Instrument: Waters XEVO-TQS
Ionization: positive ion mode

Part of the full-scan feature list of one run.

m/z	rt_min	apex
58.434	2.80	7.5e6
56.065	2.80	7.0e6
181.651	2.80	5.9e6
222.379	2.80	5.8e6
144.252	2.80	5.7e6
222.315	2.80	5.4e6
222.443	2.80	3.7e6
158.277	2.80	3.4e6
60.484	2.80	3.3e6
128.947	2.80	3.0e6
138.553	2.80	2.9e6
337.191	2.80	2.9e6
147.839	2.80	2.7e6
124.976	2.80	2.1e6
253.180	2.80	1.8e6
129.331	2.80	1.8e6
59.331	2.84	3.1e7
60.036	2.84	3.1e7
59.203	2.84	3.1e7
59.908	2.84	3.0e7
58.627	2.84	2.6e7
59.715	2.84	2.4e7
60.292	2.84	2.0e7
59.523	2.84	1.7e7
147.390	2.84	1.4e7
181.523	2.84	1.3e7
55.745	2.84	9.4e6
180.307	2.84	6.7e6
55.681	2.84	6.6e6
179.858	2.84	5.6e6
58.370	2.84	5.1e6
60.740	2.84	4.8e6
164.425	2.84	4.5e6
221.803	2.84	4.5e6
60.996	2.84	4.3e6
60.932	2.84	4.2e6
178.257	2.84	4.0e6
129.139	2.84	3.9e6
82.964	2.84	3.6e6
142.651	2.84	3.0e6
82.836	2.84	3.0e6
178.065	2.84	2.9e6
83.028	2.84	2.7e6
173.711	2.84	2.7e6
157.701	2.84	1.8e6
59.075	2.87	4.1e7
59.011	2.87	3.9e7
59.139	2.87	3.8e7
58.947	2.87	3.7e7
58.755	2.87	3.5e7
59.267	2.87	3.4e7
58.819	2.87	3.4e7
58.691	2.87	3.3e7
60.164	2.87	2.8e7
59.844	2.87	2.7e7
60.100	2.87	2.6e7
59.779	2.87	2.4e7
59.395	2.87	2.2e7
59.651	2.87	2.1e7
59.587	2.87	2.1e7
145.469	2.87	2.0e7
58.563	2.87	1.9e7
60.356	2.87	1.8e7
58.499	2.87	1.5e7
59.459	2.87	1.4e7
147.454	2.87	1.0e7
56.001	2.87	9.0e6
56.129	2.87	8.6e6
55.809	2.87	8.4e6
181.587	2.87	7.9e6
146.366	2.87	7.7e6
180.371	2.87	6.5e6
179.666	2.87	6.4e6
55.552	2.87	6.0e6
146.238	2.87	5.9e6
198.750	2.87	5.7e6
222.123	2.87	5.3e6
221.867	2.87	5.3e6
178.321	2.87	5.1e6
221.995	2.87	5.1e6
61.060	2.87	4.5e6
60.676	2.87	4.4e6
55.488	2.87	3.7e6
162.504	2.87	3.6e6
61.253	2.87	3.5e6
83.092	2.87	3.2e6
196.764	2.87	3.2e6
187.991	2.87	3.0e6
158.149	2.87	2.9e6
236.403	2.87	2.9e6
147.647	2.87	2.7e6
251.131	2.87	2.5e6
171.597	2.87	2.3e6
197.149	2.87	2.3e6
171.533	2.87	1.9e6
198.622	2.91	4.1e6
270.405	2.91	4.1e6
173.647	2.91	3.7e6
144.188	2.91	3.7e6
178.001	2.91	3.5e6
284.877	2.91	3.2e6
199.646	2.91	3.1e6
74.190	2.91	2.4e6
174.223	2.91	2.2e6
337.383	2.94	3.0e6
188.055	2.94	2.7e6
336.743	2.94	2.6e6
303.895	2.94	2.1e6
237.684	2.94	1.8e6
180.499	2.97	1.7e7
139.898	2.97	7.8e6
250.747	2.97	2.5e6
173.839	2.97	2.5e6
226.670	2.97	2.3e6
199.902	2.97	2.1e6
200.158	2.97	1.9e6
140.090	3.01	8.9e6
139.962	3.01	8.3e6
139.770	3.01	8.2e6
139.706	3.01	7.5e6
140.154	3.01	7.5e6
139.642	3.01	6.0e6
285.453	3.01	2.5e6
278.538	3.04	3.7e6
189.016	3.04	3.3e6
453.659	3.04	2.4e6
285.197	3.08	2.9e6
181.523	3.14	1.2e7
60.420	3.14	1.0e7
55.937	3.14	8.4e6
144.316	3.14	7.0e6
82.900	3.14	4.1e6
222.379	3.14	3.9e6
285.069	3.14	3.6e6
221.739	3.14	3.5e6
189.336	3.14	3.1e6
128.755	3.14	3.1e6
125.296	3.14	2.5e6
83.348	3.14	2.3e6
197.021	3.14	2.3e6
59.011	3.18	4.0e7
59.075	3.18	3.6e7
60.228	3.18	2.2e7
60.356	3.18	1.9e7
145.533	3.18	9.3e6
56.001	3.18	7.7e6
55.873	3.18	7.1e6
147.519	3.18	5.2e6
60.996	3.18	5.1e6
56.385	3.18	4.8e6
222.251	3.18	4.5e6
149.824	3.18	4.5e6
199.326	3.18	4.1e6
222.315	3.18	4.0e6
198.557	3.18	3.4e6
150.400	3.18	3.2e6
130.163	3.18	2.7e6
234.418	3.18	2.6e6
147.583	3.18	2.3e6
143.932	3.18	2.2e6
157.957	3.18	2.2e6
58.947	3.21	3.5e7
59.331	3.21	3.2e7
59.267	3.21	3.0e7
60.036	3.21	2.8e7
59.972	3.21	2.7e7
59.908	3.21	2.6e7
59.395	3.21	2.4e7
60.292	3.21	2.2e7
145.469	3.21	1.7e7
59.459	3.21	1.4e7
181.587	3.21	7.8e6
178.386	3.21	6.6e6
56.257	3.21	6.6e6
55.745	3.21	6.2e6
55.681	3.21	6.1e6
222.187	3.21	4.8e6
221.867	3.21	4.7e6
150.016	3.21	4.5e6
60.676	3.21	4.4e6
58.306	3.21	3.7e6
60.740	3.21	3.6e6
128.562	3.21	3.6e6
178.193	3.21	3.4e6
227.630	3.21	3.4e6
221.611	3.21	3.4e6
61.124	3.21	3.4e6
143.420	3.21	3.4e6
188.119	3.21	3.2e6
188.888	3.21	2.4e6
157.765	3.21	2.3e6
197.085	3.21	2.2e6
59.139	3.25	3.8e7
59.203	3.25	3.6e7
58.819	3.25	3.4e7
58.755	3.25	3.2e7
58.627	3.25	2.5e7
59.715	3.25	2.4e7
59.779	3.25	2.4e7
58.563	3.25	2.0e7
59.587	3.25	1.8e7
147.454	3.25	9.0e6
56.065	3.25	8.0e6
56.193	3.25	7.8e6
58.434	3.25	7.4e6
56.129	3.25	7.2e6
56.321	3.25	5.9e6
58.370	3.25	5.4e6
144.252	3.25	5.1e6
61.188	3.25	4.8e6
60.804	3.25	4.6e6
83.028	3.25	4.4e6
221.931	3.25	3.8e6
83.156	3.25	3.7e6
162.504	3.25	3.7e6
226.542	3.25	3.5e6
138.617	3.25	3.4e6
143.484	3.25	3.0e6
163.464	3.25	2.9e6
182.420	3.25	2.8e6
279.690	3.25	2.8e6
130.099	3.25	2.7e6
453.851	3.25	2.3e6
221.995	3.28	5.6e6
189.400	3.28	4.4e6
226.413	3.28	3.9e6
226.606	3.28	3.7e6
226.349	3.28	3.4e6
178.129	3.28	3.2e6
251.067	3.28	3.1e6
225.837	3.28	2.8e6
235.378	3.28	2.6e6
164.553	3.28	2.5e6
226.285	3.31	5.6e6
226.093	3.31	4.4e6
226.670	3.31	3.7e6
226.157	3.31	3.7e6
269.509	3.31	3.6e6
225.965	3.31	3.6e6
225.901	3.31	3.5e6
285.133	3.31	3.4e6
225.773	3.31	2.3e6
199.710	3.31	2.2e6
140.090	3.35	8.6e6
140.154	3.35	8.2e6
139.706	3.35	8.0e6
200.158	3.35	2.9e6
139.577	3.38	7.9e6
139.898	3.38	7.3e6
285.453	3.38	2.2e6
140.410	3.38	2.1e6
140.026	3.42	8.6e6
139.962	3.42	8.3e6
240.437	3.42	3.0e6
285.197	3.42	2.7e6
200.030	3.42	2.5e6
200.094	3.42	2.5e6
240.053	3.45	4.8e6
240.117	3.45	4.8e6
239.989	3.45	4.1e6
233.393	3.45	3.6e6
267.460	3.45	3.4e6
239.925	3.45	2.9e6
158.021	3.45	2.7e6
144.124	3.48	5.1e6
240.245	3.48	4.4e6
240.309	3.48	3.7e6
240.181	3.48	3.6e6
239.861	3.48	3.2e6
74.062	3.48	2.8e6
239.797	3.48	2.5e6
58.883	3.52	3.4e7
181.267	3.52	3.2e7
181.395	3.52	2.7e7
60.228	3.52	2.2e7
179.538	3.52	1.3e7
56.065	3.52	8.2e6
222.187	3.52	4.6e6
142.715	3.52	4.6e6
150.336	3.52	4.4e6
221.803	3.52	4.3e6
58.306	3.52	4.2e6
221.931	3.52	3.9e6
127.666	3.52	3.6e6
188.247	3.52	3.2e6
83.220	3.52	3.1e6
178.001	3.52	2.6e6
188.760	3.52	2.2e6
239.733	3.52	2.0e6
58.819	3.55	3.6e7
58.691	3.55	3.2e7
59.267	3.55	3.1e7
60.164	3.55	2.7e7
59.844	3.55	2.5e7
59.715	3.55	2.5e7
59.908	3.55	2.4e7
59.651	3.55	2.1e7
59.587	3.55	1.8e7
59.459	3.55	1.3e7
179.602	3.55	1.1e7
147.454	3.55	1.0e7
178.386	3.55	8.8e6
181.587	3.55	8.3e6
55.681	3.55	7.5e6
180.371	3.55	6.6e6
56.321	3.55	6.5e6
146.302	3.55	5.8e6
180.307	3.55	5.7e6
147.519	3.55	4.8e6
221.739	3.55	4.5e6
178.257	3.55	4.1e6
60.868	3.55	4.0e6
222.315	3.55	3.8e6
60.484	3.55	3.3e6
221.675	3.55	3.3e6
110.695	3.55	3.1e6
111.335	3.55	3.1e6
162.504	3.55	3.0e6
82.772	3.55	2.7e6
164.489	3.55	2.4e6
344.427	3.55	2.2e6
129.267	3.55	1.9e6
174.351	3.55	1.9e6
59.075	3.59	4.0e7
59.331	3.59	3.2e7
59.523	3.59	1.4e7
58.499	3.59	1.2e7
60.420	3.59	9.2e6
56.193	3.59	8.1e6
55.616	3.59	6.9e6
56.257	3.59	6.4e6
144.316	3.59	5.9e6
129.075	3.59	4.1e6
336.999	3.59	3.9e6
82.900	3.59	3.6e6
240.373	3.59	3.3e6
336.807	3.59	3.0e6
157.957	3.59	2.8e6
128.819	3.59	2.7e6
188.055	3.59	2.7e6
240.565	3.59	2.6e6
74.190	3.59	2.4e6
59.139	3.62	3.8e7
58.947	3.62	3.7e7
59.011	3.62	3.7e7
59.203	3.62	3.4e7
59.972	3.62	2.9e7
60.100	3.62	2.9e7
58.627	3.62	2.8e7
59.779	3.62	2.7e7
60.036	3.62	2.7e7
60.292	3.62	2.3e7
59.395	3.62	2.1e7
60.356	3.62	2.1e7
145.469	3.62	1.8e7
147.390	3.62	1.6e7
56.001	3.62	9.3e6
55.937	3.62	9.0e6
145.533	3.62	8.4e6
55.873	3.62	8.3e6
55.809	3.62	7.9e6
56.129	3.62	7.6e6
56.385	3.62	4.7e6
222.379	3.62	4.7e6
178.065	3.62	4.3e6
110.759	3.62	3.9e6
199.454	3.62	3.5e6
83.028	3.62	3.5e6
61.317	3.62	3.1e6
337.447	3.62	3.0e6
189.464	3.62	2.8e6
161.351	3.62	2.7e6
279.754	3.62	2.7e6
83.284	3.62	2.7e6
82.644	3.62	2.6e6
128.690	3.62	2.6e6
128.626	3.62	2.4e6
74.254	3.62	2.2e6
189.336	3.65	6.2e6
179.986	3.65	5.6e6
199.518	3.65	4.7e6
61.124	3.65	4.6e6
150.208	3.65	3.9e6
337.319	3.65	3.4e6
173.967	3.65	2.5e6
148.095	3.65	2.4e6
170.957	3.65	2.1e6
204.961	3.65	2.0e6
200.094	3.69	2.6e6
199.646	3.69	2.4e6
285.005	3.69	2.3e6
140.026	3.72	9.1e6
139.898	3.76	8.8e6
139.834	3.76	8.6e6
139.962	3.76	8.0e6
139.642	3.76	8.0e6
139.513	3.76	7.0e6
140.346	3.76	4.1e6
189.208	3.76	3.2e6
196.764	3.76	2.5e6
